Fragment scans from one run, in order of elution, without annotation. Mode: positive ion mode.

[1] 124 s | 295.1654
ms2 <- data.frame(m_z = c(76.889, 76.895, 76.901, 76.905, 80.948, 90.977, 138.941, 158.964, 161.107, 225.915, 226.951, 253.880, 253.909, 271.844, 295.165),
  height = c(0.01, 0.01, 0.01, 0.02, 0.02, 0.36, 0.01, 0.10, 0.23, 0.04, 0.02, 0.02, 0.01, 0.02, 1.00))

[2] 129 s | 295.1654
ms2 <- data.frame(m_z = c(76.887, 76.893, 76.898, 80.948, 90.977, 158.964, 161.107, 198.805, 202.902, 225.915, 226.951, 253.881, 271.848, 295.165),
  height = c(0.01, 0.01, 0.01, 0.01, 0.24, 0.07, 0.25, 0.01, 0.01, 0.02, 0.02, 0.02, 0.01, 1.00))

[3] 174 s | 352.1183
ms2 <- data.frame(m_z = c(76.893, 76.898, 76.901, 84.960, 102.970, 127.831, 137.999, 173.132, 183.212, 283.096, 301.107, 311.091, 319.117, 329.102, 347.112),
  height = c(0.04, 0.08, 0.07, 0.36, 0.05, 0.04, 0.04, 0.04, 0.04, 0.25, 0.80, 0.32, 0.17, 1.00, 0.19))

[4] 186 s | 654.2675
ms2 <- data.frame(m_z = c(76.883, 76.888, 173.083, 246.748, 257.059, 294.926, 295.074, 493.206, 531.079, 537.226, 611.908, 654.266),
  height = c(0.08, 0.10, 0.04, 0.05, 0.05, 0.05, 0.06, 0.05, 0.05, 0.05, 0.05, 1.00))

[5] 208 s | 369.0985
ms2 <- data.frame(m_z = c(76.878, 76.882, 90.977, 154.073, 158.964, 210.009, 226.003, 228.019, 253.998, 272.009, 282.065, 310.155, 328.072, 346.082),
  height = c(0.03, 0.02, 0.15, 0.03, 0.03, 0.14, 0.08, 0.05, 1.00, 0.11, 0.02, 0.03, 0.09, 0.07))

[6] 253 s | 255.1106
ms2 <- data.frame(m_z = c(76.873, 89.043, 90.977, 108.909, 110.061, 138.055, 140.841, 150.963, 169.933, 183.912, 195.912, 201.923, 203.938, 208.962, 213.922, 214.923, 231.933, 236.938, 241.095, 255.110),
  height = c(0.06, 0.05, 0.05, 0.03, 0.04, 0.18, 0.03, 0.03, 0.04, 0.13, 0.04, 0.06, 0.04, 0.03, 0.55, 0.03, 0.13, 0.07, 0.02, 1.00))

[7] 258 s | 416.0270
ms2 <- data.frame(m_z = c(76.881, 76.885, 95.035, 215.102, 216.106, 224.092, 225.100),
  height = c(0.02, 0.03, 0.07, 0.03, 0.02, 0.12, 1.00))

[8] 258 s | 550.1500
ms2 <- data.frame(m_z = c(130.065, 131.073, 143.073, 202.110, 203.003, 218.997, 225.100, 228.034, 230.998, 234.992, 237.009, 242.998, 246.045, 247.016, 249.008, 256.028, 257.035, 258.009, 261.007, 272.024, 274.041, 275.047, 290.035, 302.035, 303.042, 320.045, 387.101, 476.151),
  height = c(0.17, 0.04, 1.00, 0.11, 0.04, 0.02, 0.03, 0.06, 0.34, 0.04, 0.02, 0.07, 0.02, 0.04, 0.08, 0.09, 0.03, 0.04, 0.03, 0.07, 0.07, 0.58, 0.12, 0.57, 0.31, 0.26, 0.04, 0.03))

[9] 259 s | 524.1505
ms2 <- data.frame(m_z = c(130.065, 143.073, 202.109, 216.983, 225.099, 228.034, 230.998, 242.996, 249.009, 256.031, 272.025, 274.041, 275.048, 276.036, 277.044, 290.035, 294.046, 302.035, 303.043, 312.978, 320.046, 387.104),
  height = c(0.51, 1.00, 0.09, 0.03, 0.09, 0.04, 0.11, 0.03, 0.03, 0.06, 0.05, 0.06, 0.33, 0.26, 0.15, 0.11, 0.31, 0.23, 0.05, 0.02, 0.16, 0.06))

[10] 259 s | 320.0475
ms2 <- data.frame(m_z = c(129.057, 130.065, 131.073, 143.073, 188.987, 203.002, 204.982, 208.006, 216.982, 217.017, 218.998, 222.992, 228.034, 230.998, 231.021, 234.992, 237.009, 242.998, 246.045, 249.008, 256.029, 258.008, 259.076, 261.008, 274.040, 292.050, 302.034, 320.045),
  height = c(0.08, 0.79, 0.25, 1.00, 0.06, 0.13, 0.13, 0.06, 0.29, 0.08, 0.18, 0.08, 0.33, 0.98, 0.12, 0.29, 0.09, 0.37, 0.23, 0.27, 0.29, 0.11, 0.07, 0.26, 0.38, 0.06, 0.67, 0.22))

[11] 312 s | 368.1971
ms2 <- data.frame(m_z = c(176.081, 210.128, 219.099, 254.055, 269.165, 297.042, 298.045, 309.081, 309.160, 326.187, 368.197),
  height = c(0.07, 0.30, 0.20, 0.02, 0.03, 0.03, 0.13, 0.12, 1.00, 0.03, 0.20))

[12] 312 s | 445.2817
ms2 <- data.frame(m_z = c(76.873, 140.070, 210.128, 269.164, 309.159, 326.187, 351.170, 368.197),
  height = c(0.02, 0.02, 0.18, 0.03, 1.00, 0.03, 0.03, 0.85))

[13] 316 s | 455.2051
ms2 <- data.frame(m_z = c(78.955, 225.100, 231.114, 237.099, 238.108, 239.079, 239.117, 240.087, 241.094, 253.094, 455.205),
  height = c(0.01, 0.20, 0.03, 0.18, 0.01, 0.02, 0.03, 0.40, 0.08, 0.01, 1.00))

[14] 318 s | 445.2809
ms2 <- data.frame(m_z = c(210.128, 309.159, 326.186, 368.197),
  height = c(0.15, 1.00, 0.03, 0.87))

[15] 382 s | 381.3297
ms2 <- data.frame(m_z = c(75.886, 95.016, 113.017, 129.048, 131.027, 145.043, 147.023, 241.198, 340.157, 347.288, 363.320, 365.297, 381.329),
  height = c(0.01, 0.01, 0.01, 0.12, 0.02, 0.16, 0.01, 0.01, 0.01, 0.02, 0.06, 0.03, 1.00))

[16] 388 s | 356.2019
ms2 <- data.frame(m_z = c(84.081, 128.053, 156.048, 170.063, 212.110, 240.232, 310.096, 338.256),
  height = c(0.06, 0.05, 0.41, 0.36, 1.00, 0.03, 0.02, 0.02))

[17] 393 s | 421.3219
ms2 <- data.frame(m_z = c(85.102, 86.105, 87.108, 127.148, 149.023, 150.027, 151.028, 167.034, 168.038),
  height = c(0.47, 0.24, 0.02, 0.03, 1.00, 0.81, 0.42, 0.03, 0.03))

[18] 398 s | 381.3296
ms2 <- data.frame(m_z = c(106.115, 113.017, 129.048, 131.027, 145.043, 193.033, 340.358, 347.289, 363.318, 365.296, 381.329),
  height = c(0.01, 0.01, 0.11, 0.02, 0.14, 0.01, 0.02, 0.02, 0.05, 0.04, 1.00))

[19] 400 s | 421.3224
ms2 <- data.frame(m_z = c(80.948, 85.102, 86.105, 87.109, 90.977, 127.148, 149.023, 150.027, 151.028, 158.964, 167.034),
  height = c(0.02, 0.56, 0.25, 0.03, 0.03, 0.02, 1.00, 0.93, 0.46, 0.02, 0.03))

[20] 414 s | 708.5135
ms2 <- data.frame(m_z = c(99.970, 269.190, 327.078, 383.098, 383.140, 418.871, 439.204, 443.859, 495.197, 495.266, 551.328, 607.390, 633.918, 636.241, 642.896, 663.452),
  height = c(0.03, 0.03, 0.10, 0.04, 0.23, 0.04, 0.51, 0.04, 0.07, 1.00, 0.47, 0.52, 0.04, 0.04, 0.04, 0.43))

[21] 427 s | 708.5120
ms2 <- data.frame(m_z = c(327.076, 383.141, 439.142, 439.203, 495.266, 551.329, 607.296, 607.391, 663.453),
  height = c(0.09, 0.24, 0.03, 0.54, 1.00, 0.49, 0.03, 0.53, 0.47))

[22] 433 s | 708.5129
ms2 <- data.frame(m_z = c(79.966, 195.196, 196.188, 220.877, 307.356, 327.077, 367.213, 383.141, 439.204, 495.266, 551.328, 607.390, 663.453),
  height = c(0.05, 0.05, 0.05, 0.04, 0.08, 0.10, 0.05, 0.25, 0.63, 1.00, 0.61, 0.61, 0.57))

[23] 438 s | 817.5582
ms2 <- data.frame(m_z = c(189.015, 329.172, 371.219, 469.329),
  height = c(0.05, 0.12, 0.59, 1.00))

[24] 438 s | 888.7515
ms2 <- data.frame(m_z = c(81.070, 85.102, 127.075, 127.148, 141.163, 149.023, 155.070, 167.034, 281.211, 307.190, 425.362, 441.300, 442.303, 469.329, 470.332),
  height = c(0.04, 0.28, 0.02, 0.05, 0.02, 1.00, 0.19, 0.25, 0.07, 0.04, 0.02, 0.06, 0.06, 0.09, 0.09))

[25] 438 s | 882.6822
ms2 <- data.frame(m_z = c(85.102, 99.117, 141.127, 149.023, 167.034, 307.190, 419.314),
  height = c(0.17, 0.02, 0.03, 1.00, 0.18, 0.03, 0.03))

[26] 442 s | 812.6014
ms2 <- data.frame(m_z = c(85.102, 149.023, 167.034, 205.086, 307.191),
  height = c(0.12, 1.00, 0.17, 0.04, 0.02))

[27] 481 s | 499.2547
ms2 <- data.frame(m_z = c(80.948, 82.945, 90.977, 139.008, 158.964, 160.847, 190.176, 200.962, 226.951, 439.281, 441.297, 462.932, 477.257),
  height = c(1.00, 0.06, 0.08, 0.03, 0.12, 0.03, 0.03, 0.03, 0.07, 0.08, 0.93, 0.03, 0.03))

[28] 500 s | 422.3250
ms2 <- data.frame(m_z = c(85.102, 86.105, 87.108, 127.148, 128.151, 149.023, 150.027, 151.028, 152.031, 168.037, 169.039),
  height = c(0.67, 0.40, 0.08, 0.02, 0.03, 0.82, 1.00, 0.90, 0.31, 0.02, 0.03))

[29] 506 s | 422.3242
ms2 <- data.frame(m_z = c(85.102, 86.105, 87.108, 149.023, 150.027, 151.028, 152.031),
  height = c(0.34, 0.21, 0.03, 0.84, 1.00, 0.92, 0.32))

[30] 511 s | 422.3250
ms2 <- data.frame(m_z = c(85.102, 86.105, 87.108, 149.023, 150.027, 151.028, 152.031),
  height = c(0.28, 0.16, 0.03, 0.79, 1.00, 0.94, 0.28))

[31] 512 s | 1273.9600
ms2 <- data.frame(m_z = c(85.102, 127.148, 149.023, 150.027, 275.164, 293.175, 419.315, 420.318),
  height = c(0.16, 0.04, 1.00, 0.11, 0.07, 0.02, 0.06, 0.03))

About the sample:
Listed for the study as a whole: Streptomyces, Micromonospora, Actinomadura, Verrucosispora
Instrument: Q Exactive
Study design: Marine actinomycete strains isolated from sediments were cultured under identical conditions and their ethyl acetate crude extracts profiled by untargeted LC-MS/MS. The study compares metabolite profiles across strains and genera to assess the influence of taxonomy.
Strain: PTE-053
Material: bacterial culture crude extract
Extract: ethyl acetate
Method: Q Exactive, C18, positive mode
Time: 7 days
Medium: medium A1
Dataset: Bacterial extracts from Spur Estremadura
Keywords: Spur Estremadura, Bacteria, Marine bacteria
